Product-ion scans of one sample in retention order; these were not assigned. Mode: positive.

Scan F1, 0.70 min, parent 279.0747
209.0317 15 / 208.9549 14 / 191.0226 52 / 173.0118 6 / 149.0233 16 / 138.9892 13 / 120.9790 23 / 102.9695 24 / 84.9602 100

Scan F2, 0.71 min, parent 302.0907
209.0329 6 / 191.0226 47 / 173.0116 9 / 102.9706 14 / 84.9601 100

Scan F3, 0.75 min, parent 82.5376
80.0348 27 / 71.0296 100 / 70.9529 3 / 62.0246 6 / 56.9655 28 / 56.0502 7

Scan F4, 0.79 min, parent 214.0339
191.0225 15 / 173.0118 3 / 102.9705 12 / 84.9601 100

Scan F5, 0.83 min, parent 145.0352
145.0351 3 / 122.0193 100 / 121.9663 3 / 104.0087 3 / 97.0079 13 / 84.9601 13 / 78.9976 6 / 60.9871 4 / 56.9655 52

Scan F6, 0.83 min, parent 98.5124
87.0044 27 / 77.9992 3 / 72.9376 4 / 56.9655 100

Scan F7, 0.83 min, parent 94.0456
80.0349 21 / 71.0296 100 / 62.0244 7

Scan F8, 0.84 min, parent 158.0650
153.0069 4 / 140.0018 4 / 134.9964 62 / 125.0025 4 / 116.9860 95 / 98.9756 100 / 56.9654 13

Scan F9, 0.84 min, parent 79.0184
79.0218 4 / 79.0176 4 / 76.5156 8 / 67.5104 18 / 61.0291 22 / 58.5052 5 / 56.9655 100

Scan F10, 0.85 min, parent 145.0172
122.0192 100 / 97.0079 13 / 84.9601 11 / 78.9975 6 / 60.9871 3 / 56.9655 48

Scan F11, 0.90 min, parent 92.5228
90.0199 4 / 81.0149 16 / 70.9776 3 / 64.0367 16 / 63.0334 20 / 60.9584 100 / 59.9616 3 / 56.9655 3

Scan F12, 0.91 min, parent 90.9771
88.0236 10 / 79.0184 13 / 70.0132 4 / 63.0333 54 / 62.0324 7 / 61.0291 5 / 56.9655 100

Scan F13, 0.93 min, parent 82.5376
80.0348 22 / 71.0296 100 / 62.0243 8 / 56.9655 24 / 56.0502 3

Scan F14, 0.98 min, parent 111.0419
106.0152 4 / 97.0098 53 / 88.0046 100 / 83.0608 4 / 77.0135 15 / 60.0448 4 / 56.9654 24

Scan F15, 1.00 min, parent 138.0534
138.0549 22 / 134.9965 68 / 128.9508 13 / 117.9897 6 / 116.9860 96 / 114.9709 13 / 110.0602 6 / 98.9756 100 / 84.9600 5 / 61.0291 10 / 56.9654 19 / 55.9351 10

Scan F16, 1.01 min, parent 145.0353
145.0352 3 / 122.0193 100 / 104.0087 3 / 97.0079 13 / 84.9601 13 / 78.9975 6 / 60.9872 3 / 56.9655 28

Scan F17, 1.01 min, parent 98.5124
87.0044 25 / 77.9992 4 / 72.9376 4 / 56.9655 100

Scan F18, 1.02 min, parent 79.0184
79.0179 4 / 76.5156 9 / 67.5105 21 / 61.0291 10 / 58.5053 7 / 56.9655 100

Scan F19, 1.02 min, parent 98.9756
98.9758 30 / 97.0098 8 / 96.0097 9 / 90.9480 8 / 88.0236 3 / 88.0046 17 / 87.0044 70 / 81.0704 5 / 79.0548 5 / 77.9991 7 / 72.9376 11 / 71.9525 11 / 60.0452 3 / 56.9655 100

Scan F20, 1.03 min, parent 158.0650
153.0068 6 / 140.0018 4 / 134.9964 74 / 125.0025 8 / 116.9860 100 / 106.9921 5 / 98.9756 95 / 97.0079 6 / 56.9655 13

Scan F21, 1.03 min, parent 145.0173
122.0193 100 / 104.0088 3 / 97.0079 13 / 84.9601 12 / 78.9975 6 / 60.9871 4 / 56.9655 28

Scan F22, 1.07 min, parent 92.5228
90.0200 8 / 81.0148 16 / 64.0367 10 / 63.0333 9 / 60.9584 100

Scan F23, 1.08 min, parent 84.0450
84.0449 100 / 81.0337 2 / 72.0284 8 / 60.9584 6 / 56.0502 21

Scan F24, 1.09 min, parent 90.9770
88.0235 5 / 79.0183 12 / 70.0130 4 / 63.0333 22 / 56.9655 100

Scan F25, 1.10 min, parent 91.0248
88.0236 7 / 79.0184 18 / 70.0133 4 / 63.0333 19 / 56.9655 100

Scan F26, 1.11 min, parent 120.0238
120.0236 100 / 102.0917 53 / 102.0134 5 / 99.0943 4 / 97.0079 73 / 78.9978 17 / 74.0608 7 / 71.0566 13 / 60.9872 8 / 56.9656 6 / 50.0414 3

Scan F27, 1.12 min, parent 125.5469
116.9860 18 / 102.9705 11 / 98.9757 33 / 97.9917 4 / 84.9601 100 / 56.9655 11

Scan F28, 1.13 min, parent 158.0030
153.0069 6 / 140.0017 4 / 134.9964 76 / 125.0025 15 / 116.9860 100 / 106.9921 9 / 98.9756 95 / 97.0079 10 / 78.9975 3 / 56.9655 12

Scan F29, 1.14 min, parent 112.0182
98.9754 6 / 98.0075 53 / 89.0023 100 / 88.9526 9 / 86.0183 6 / 84.0811 7 / 77.0134 23 / 70.9424 18 / 68.0081 8 / 61.0402 6 / 56.9655 30

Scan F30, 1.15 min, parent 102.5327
88.0235 20 / 79.0183 43 / 70.0131 10 / 61.0291 3 / 56.9655 100

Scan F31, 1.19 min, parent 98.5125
87.0044 24 / 77.9992 3 / 72.9377 3 / 56.9655 100

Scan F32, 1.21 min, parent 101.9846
88.0235 22 / 79.0184 50 / 70.0131 13 / 61.0290 4 / 56.9655 100

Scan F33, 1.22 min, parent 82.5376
80.0348 18 / 71.0297 100 / 62.0244 8 / 58.9616 3 / 56.9655 25

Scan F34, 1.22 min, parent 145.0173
122.0193 100 / 104.0088 3 / 97.0079 13 / 84.9601 11 / 78.9975 7 / 60.9871 4 / 56.9655 13

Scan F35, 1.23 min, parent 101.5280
88.0235 21 / 79.0184 56 / 70.0131 17 / 61.0291 5 / 56.9655 100

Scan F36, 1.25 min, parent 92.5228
90.0200 8 / 81.0146 12 / 72.0096 4 / 64.0368 4 / 60.9584 100 / 59.9617 4 / 50.9817 8

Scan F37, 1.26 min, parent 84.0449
84.0449 100 / 81.0335 1 / 72.0284 9 / 60.9583 7 / 56.0502 21

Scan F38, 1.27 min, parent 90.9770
88.0236 9 / 79.0184 16 / 63.0332 7 / 56.9655 100

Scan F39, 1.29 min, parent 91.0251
88.0235 5 / 79.0184 15 / 63.0333 7 / 56.9655 100

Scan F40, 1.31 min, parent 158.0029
153.0069 6 / 140.0017 4 / 134.9964 69 / 125.0025 52 / 116.9860 100 / 106.9922 29 / 98.9756 88 / 97.0079 34 / 78.9975 11 / 56.9655 13

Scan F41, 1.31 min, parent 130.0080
120.0237 24 / 106.9634 7 / 97.0079 100 / 88.9530 34 / 84.0448 10 / 78.9975 20 / 74.0241 4 / 60.9871 4 / 60.9584 4

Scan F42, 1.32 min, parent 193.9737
164.0294 3 / 152.0460 9 / 135.0440 100 / 124.0149 18 / 107.0493 19 / 58.0658 24

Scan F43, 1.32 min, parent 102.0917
88.0235 23 / 79.0183 51 / 70.0131 12 / 56.9655 100

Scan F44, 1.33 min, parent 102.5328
88.0235 21 / 79.0184 40 / 70.0131 9 / 56.9655 100

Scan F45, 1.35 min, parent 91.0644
88.0235 6 / 79.0184 14 / 70.0131 3 / 63.0333 9 / 56.9655 100

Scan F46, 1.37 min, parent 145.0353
145.0351 4 / 122.0193 100 / 104.0088 4 / 97.0079 11 / 84.9601 10 / 78.9975 7 / 60.9872 4 / 56.9654 6

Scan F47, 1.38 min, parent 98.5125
87.0044 23 / 77.9993 3 / 56.9655 100

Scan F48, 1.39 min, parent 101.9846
88.0235 25 / 79.0184 52 / 70.0131 13 / 56.9655 100

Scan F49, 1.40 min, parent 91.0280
88.0235 6 / 79.0184 15 / 70.0131 4 / 63.0333 5 / 56.9655 100

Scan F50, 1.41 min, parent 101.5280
88.0235 20 / 79.0184 55 / 70.0131 16 / 56.9655 100

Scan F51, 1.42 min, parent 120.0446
120.0445 18 / 102.0917 63 / 102.0129 8 / 97.0079 100 / 78.9975 28 / 60.9871 7 / 56.9656 5

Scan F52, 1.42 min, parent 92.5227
90.0200 9 / 81.0149 10 / 60.9584 100 / 59.9617 4 / 56.9655 4 / 50.9818 17

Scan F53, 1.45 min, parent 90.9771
88.0233 5 / 79.0184 16 / 70.0132 3 / 63.0333 5 / 56.9655 100

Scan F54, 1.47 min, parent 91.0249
88.0235 7 / 79.0184 10 / 70.0130 3 / 63.0333 3 / 56.9655 100

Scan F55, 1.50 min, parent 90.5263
88.0237 7 / 79.0183 18 / 70.0130 5 / 62.0325 7 / 61.0290 4 / 56.9655 100

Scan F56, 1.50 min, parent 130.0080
130.0078 3 / 120.0237 28 / 106.9633 6 / 97.0079 100 / 88.9530 31 / 84.0448 9 / 78.9975 21 / 74.0242 4 / 60.9871 4

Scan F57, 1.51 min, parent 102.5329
88.0235 21 / 79.0184 43 / 70.0131 12 / 56.9655 100

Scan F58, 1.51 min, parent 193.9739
152.0462 4 / 135.0440 100 / 124.0149 9 / 107.0493 19 / 58.0658 26

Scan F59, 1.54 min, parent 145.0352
122.0193 100 / 97.0079 11 / 84.9601 11 / 78.9975 7 / 60.9871 4

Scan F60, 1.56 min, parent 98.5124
87.0044 22 / 77.9993 3 / 56.9655 100

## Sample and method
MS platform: Q Exactive Plus
Material: backyard soil
State: OK
Method: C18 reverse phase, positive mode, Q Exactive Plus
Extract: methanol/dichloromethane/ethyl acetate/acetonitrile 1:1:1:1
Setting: city: Choctaw
Project: Universtiy of Oklahoma USA soils 2019
Keywords: soil, citizen science
